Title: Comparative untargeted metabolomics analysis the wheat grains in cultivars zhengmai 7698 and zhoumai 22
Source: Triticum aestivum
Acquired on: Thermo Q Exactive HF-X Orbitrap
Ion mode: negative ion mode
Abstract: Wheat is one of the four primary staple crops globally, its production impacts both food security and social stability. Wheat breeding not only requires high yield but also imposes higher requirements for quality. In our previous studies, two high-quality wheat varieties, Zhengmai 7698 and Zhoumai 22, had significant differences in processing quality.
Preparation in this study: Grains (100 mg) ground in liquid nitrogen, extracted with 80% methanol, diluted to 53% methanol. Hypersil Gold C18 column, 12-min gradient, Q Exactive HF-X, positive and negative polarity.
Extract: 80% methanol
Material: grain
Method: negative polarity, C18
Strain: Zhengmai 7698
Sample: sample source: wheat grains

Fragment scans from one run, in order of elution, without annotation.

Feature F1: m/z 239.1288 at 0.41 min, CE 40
#	mz	rel_int
1	90.051	49
2	112.917	44
3	151.114	48
4	219.273	100
5	223.030	64

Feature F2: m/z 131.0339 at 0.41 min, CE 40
#	mz	rel_int
1	62.019	82
2	62.349	100
3	75.831	85
4	115.134	93

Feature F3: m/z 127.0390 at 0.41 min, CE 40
#	mz	rel_int
1	51.629	100
2	59.525	98
3	62.363	94
4	72.557	97

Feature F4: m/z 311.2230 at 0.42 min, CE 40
#	mz	rel_int
1	215.824	78
2	215.873	58
3	300.993	61
4	311.224	100

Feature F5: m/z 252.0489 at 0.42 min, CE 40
#	mz	rel_int
1	53.945	16
2	108.055	19
3	219.760	100

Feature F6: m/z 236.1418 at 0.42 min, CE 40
#	mz	rel_int
1	66.900	14
2	123.959	14
3	151.077	24
4	221.121	28
5	236.142	100

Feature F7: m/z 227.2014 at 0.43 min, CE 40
#	mz	rel_int
1	79.963	13
2	176.078	13
3	227.201	100

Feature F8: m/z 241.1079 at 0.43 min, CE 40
#	mz	rel_int
1	193.117	100

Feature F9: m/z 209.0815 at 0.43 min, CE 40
#	mz	rel_int
1	165.093	33
2	194.023	48
3	209.084	100

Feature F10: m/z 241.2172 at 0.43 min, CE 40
#	mz	rel_int
1	77.014	15
2	92.994	14
3	241.220	100

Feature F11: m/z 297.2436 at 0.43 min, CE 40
#	mz	rel_int
1	62.378	41
2	104.586	26
3	113.195	24
4	152.263	24
5	217.766	73
6	217.793	100
7	297.247	58

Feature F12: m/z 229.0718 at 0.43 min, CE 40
#	mz	rel_int
1	88.036	24
2	144.277	22
3	147.399	25
4	218.380	100
5	218.405	44

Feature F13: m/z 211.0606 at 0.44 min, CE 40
#	mz	rel_int
1	181.014	43
2	196.039	52
3	211.063	100

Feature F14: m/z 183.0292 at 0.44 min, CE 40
#	mz	rel_int
1	57.034	18
2	83.013	19
3	84.021	19
4	85.029	22
5	86.923	16
6	111.009	16
7	111.045	45
8	121.066	24
9	124.017	20
10	139.041	37
11	139.077	46
12	139.113	22
13	151.004	18
14	152.984	30
15	155.109	20
16	165.021	18
17	165.093	19
18	165.131	17
19	168.008	57
20	183.029	100

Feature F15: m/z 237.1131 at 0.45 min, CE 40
#	mz	rel_int
1	103.988	18
2	218.030	100

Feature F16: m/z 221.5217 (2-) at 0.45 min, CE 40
#	mz	rel_int
1	65.073	63
2	70.397	79
3	71.013	85
4	74.643	64
5	101.024	97
6	166.524	71
7	181.761	60
8	206.128	100
9	218.021	90
10	275.714	71
11	301.002	83

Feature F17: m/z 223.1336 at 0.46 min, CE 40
#	mz	rel_int
1	54.963	16
2	71.944	14
3	109.029	16
4	111.994	15
5	177.041	14
6	193.016	18
7	213.072	16
8	217.082	98
9	217.108	31
10	223.133	100

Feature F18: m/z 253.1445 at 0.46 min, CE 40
#	mz	rel_int
1	97.065	55
2	168.119	55
3	181.227	63
4	217.063	81
5	253.146	100

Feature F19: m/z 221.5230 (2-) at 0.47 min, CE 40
#	mz	rel_int
1	59.013	31
2	61.919	25
3	64.904	25
4	68.280	28
5	93.737	26
6	101.025	31
7	129.542	25
8	153.848	23
9	170.976	24
10	177.168	26
11	196.047	26
12	206.096	52
13	206.128	44
14	215.584	35
15	217.997	63
16	218.024	100
17	300.993	47

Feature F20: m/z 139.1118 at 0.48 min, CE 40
#	mz	rel_int
1	50.804	72
2	60.613	83
3	62.413	100
4	77.762	75
5	132.750	95

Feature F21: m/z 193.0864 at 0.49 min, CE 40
#	mz	rel_int
1	56.047	25
2	59.013	37
3	71.013	38
4	73.029	31
5	85.029	32
6	87.007	26
7	87.993	27
8	101.024	54
9	103.003	28
10	121.029	45
11	123.044	26
12	149.098	69
13	161.046	33
14	178.027	58
15	193.089	100

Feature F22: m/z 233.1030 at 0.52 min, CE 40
#	mz	rel_int
1	73.029	5
2	96.969	5
3	100.926	8
4	103.040	5
5	106.928	10
6	108.937	4
7	118.966	7
8	134.866	5
9	136.932	53
10	144.959	4
11	146.960	21
12	158.998	7
13	164.927	100
14	172.978	7
15	186.874	5
16	186.949	6
17	186.992	18
18	188.945	8
19	203.130	4
20	204.885	7
21	205.005	8
22	233.102	20

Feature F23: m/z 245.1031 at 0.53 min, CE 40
#	mz	rel_int
1	110.976	9
2	113.061	11
3	114.934	24
4	118.967	23
5	146.960	45
6	148.966	36
7	154.978	47
8	156.956	15
9	170.893	13
10	170.973	40
11	170.998	11
12	174.958	29
13	176.962	58
14	177.078	18
15	180.990	11
16	187.149	10
17	198.968	100
18	198.994	28
19	218.851	54
20	245.107	29

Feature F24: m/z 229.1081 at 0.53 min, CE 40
#	mz	rel_int
1	122.970	4
2	132.980	7
3	136.950	4
4	138.964	44
5	154.959	20
6	160.977	6
7	166.959	11
8	182.954	100
9	210.949	26

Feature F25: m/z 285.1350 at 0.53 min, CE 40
#	mz	rel_int
1	53.939	20
2	78.958	29
3	87.008	26
4	95.119	21
5	118.966	25
6	120.962	44
7	125.127	20
8	126.904	31
9	142.001	19
10	146.962	45
11	148.957	100
12	154.900	82
13	166.910	23
14	174.958	64
15	200.883	26
16	216.946	33
17	216.969	86
18	228.930	49
19	285.138	25

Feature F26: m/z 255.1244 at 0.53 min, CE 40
#	mz	rel_int
1	78.958	26
2	80.988	14
3	80.993	59
4	118.965	13
5	121.030	17
6	124.983	98
7	125.001	15
8	164.931	15
9	186.941	20
10	198.953	30
11	208.972	24
12	210.952	16
13	217.084	100

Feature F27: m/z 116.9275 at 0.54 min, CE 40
#	mz	rel_int
1	60.234	5
2	62.379	7
3	73.369	6
4	98.470	5
5	99.703	5
6	99.924	27
7	116.927	100

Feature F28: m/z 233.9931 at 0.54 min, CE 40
#	mz	rel_int
1	54.039	28
2	58.087	25
3	68.059	29
4	77.007	26
5	103.920	38
6	104.036	37
7	134.048	62
8	136.933	29
9	166.047	28
10	187.990	100

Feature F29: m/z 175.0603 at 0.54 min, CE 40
#	mz	rel_int
1	102.970	5
2	118.965	27
3	146.960	100

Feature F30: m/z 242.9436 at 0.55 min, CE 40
#	mz	rel_int
1	118.965	15
2	146.960	76
3	174.955	100

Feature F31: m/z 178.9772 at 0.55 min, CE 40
#	mz	rel_int
1	90.997	39
2	122.958	12
3	134.987	100
4	150.953	38
5	178.977	35

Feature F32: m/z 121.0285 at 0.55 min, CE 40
#	mz	rel_int
1	62.359	6
2	70.205	5
3	87.517	5
4	107.342	6
5	121.028	100

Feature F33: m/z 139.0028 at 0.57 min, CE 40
#	mz	rel_int
1	62.390	100
2	73.335	80
3	135.207	84

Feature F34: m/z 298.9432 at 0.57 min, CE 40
#	mz	rel_int
1	69.078	3
2	73.998	3
3	79.956	19
4	98.955	9
5	217.256	28
6	252.898	4
7	298.943	100

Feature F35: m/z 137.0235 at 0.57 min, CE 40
#	mz	rel_int
1	62.398	100
2	73.282	74
3	84.425	74
4	93.291	70
5	121.668	82
6	132.563	83

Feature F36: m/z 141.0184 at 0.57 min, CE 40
#	mz	rel_int
1	62.396	96
2	73.452	86
3	75.300	100
4	118.413	99

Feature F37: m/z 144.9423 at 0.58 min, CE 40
#	mz	rel_int
1	59.739	56
2	62.406	100
3	76.489	63
4	93.612	57
5	122.340	58
6	136.520	58

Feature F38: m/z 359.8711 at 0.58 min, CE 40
#	mz	rel_int
1	100.026	25
2	156.110	25
3	217.995	88
4	218.022	100
5	301.000	60

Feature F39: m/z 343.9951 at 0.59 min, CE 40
#	mz	rel_int
1	103.920	14
2	110.953	16
3	216.037	40
4	216.062	100
5	235.939	15
6	300.980	33
7	344.000	48

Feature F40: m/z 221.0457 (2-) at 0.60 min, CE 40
#	mz	rel_int
1	59.013	12
2	70.758	13
3	92.995	19
4	113.001	14
5	158.924	14
6	174.919	65
7	188.953	11
8	191.000	39
9	192.928	100
10	202.889	20
11	202.915	23
12	203.791	12
13	206.022	53
14	206.400	11
15	219.177	63
16	221.047	38
17	239.939	12
18	246.240	15
19	426.305	11
20	437.832	11

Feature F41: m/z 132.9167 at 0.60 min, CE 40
#	mz	rel_int
1	57.994	54
2	58.670	56
3	62.402	100
4	91.947	55

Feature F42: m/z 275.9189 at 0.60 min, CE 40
#	mz	rel_int
1	89.022	7
2	103.919	8
3	141.106	9
4	181.899	28
5	202.888	8
6	207.931	9
7	214.205	100
8	214.230	18
9	229.877	21
10	241.122	7

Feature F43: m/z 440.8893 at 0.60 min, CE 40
#	mz	rel_int
1	53.032	38
2	119.903	37
3	138.012	41
4	174.958	51
5	232.979	39
6	259.150	41
7	284.784	39
8	301.005	100
9	304.917	73

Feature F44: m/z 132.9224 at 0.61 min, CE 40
#	mz	rel_int
1	62.393	100
2	65.156	56
3	70.490	61
4	103.050	62
5	117.203	60
6	124.160	62

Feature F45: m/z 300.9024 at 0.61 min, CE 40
#	mz	rel_int
1	118.955	19
2	120.164	15
3	126.857	15
4	136.933	22
5	164.914	14
6	164.928	52
7	215.005	84
8	215.031	100

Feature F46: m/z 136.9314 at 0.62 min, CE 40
#	mz	rel_int
1	62.351	100
2	66.625	75
3	75.516	76

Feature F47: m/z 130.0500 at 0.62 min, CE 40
#	mz	rel_int
1	59.284	97
2	60.424	90
3	65.857	98
4	71.340	100

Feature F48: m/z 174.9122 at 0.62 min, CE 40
#	mz	rel_int
1	118.965	33
2	146.960	100

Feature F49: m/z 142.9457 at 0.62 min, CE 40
#	mz	rel_int
1	62.361	83
2	128.423	100

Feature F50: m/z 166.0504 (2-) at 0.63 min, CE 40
#	mz	rel_int
1	58.465	18
2	62.352	22
3	115.783	21
4	118.741	18
5	124.041	38
6	138.929	43
7	151.004	70
8	151.527	22
9	166.052	60
10	171.201	17
11	183.914	31
12	218.851	100
13	279.410	22
14	300.987	26

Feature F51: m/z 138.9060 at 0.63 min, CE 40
#	mz	rel_int
1	82.053	100
2	89.756	88
3	91.126	91
4	123.583	100

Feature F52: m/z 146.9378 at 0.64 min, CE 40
#	mz	rel_int
1	54.060	62
2	59.898	67
3	95.023	77
4	96.057	83
5	118.967	100

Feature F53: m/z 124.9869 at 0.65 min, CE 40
#	mz	rel_int
1	50.201	98
2	50.620	100
3	50.625	88
4	52.675	97
5	54.128	100
6	79.107	95

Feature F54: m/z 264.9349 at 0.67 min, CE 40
#	mz	rel_int
1	57.025	30
2	96.960	52
3	112.986	100
4	132.050	34
5	149.161	36
6	152.895	70

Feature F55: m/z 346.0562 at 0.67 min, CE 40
#	mz	rel_int
1	50.908	25
2	78.958	100
3	96.969	52
4	215.245	44
5	318.991	32
6	346.061	52

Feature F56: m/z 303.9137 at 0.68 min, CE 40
#	mz	rel_int
1	64.073	47
2	215.973	100
3	288.747	42
4	300.988	49

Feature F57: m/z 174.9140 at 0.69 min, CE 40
#	mz	rel_int
1	118.965	31
2	146.960	100

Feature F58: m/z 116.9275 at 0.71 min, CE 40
#	mz	rel_int
1	72.877	9
2	77.698	10
3	99.925	23
4	102.230	8
5	105.522	8
6	108.512	8
7	116.927	100

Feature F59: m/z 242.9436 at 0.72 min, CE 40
#	mz	rel_int
1	118.965	13
2	146.960	78
3	174.955	100
4	217.014	14

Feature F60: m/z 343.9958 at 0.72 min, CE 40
#	mz	rel_int
1	50.994	67
2	300.977	68
3	322.167	68
4	343.999	100

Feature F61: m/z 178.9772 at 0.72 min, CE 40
#	mz	rel_int
1	90.997	38
2	134.987	100
3	150.953	12
4	178.977	36

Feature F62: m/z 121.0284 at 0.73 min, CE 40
#	mz	rel_int
1	51.201	4
2	121.028	100

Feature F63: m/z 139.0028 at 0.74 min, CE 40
#	mz	rel_int
1	50.457	92
2	50.686	87
3	52.694	90
4	62.392	85
5	72.298	100
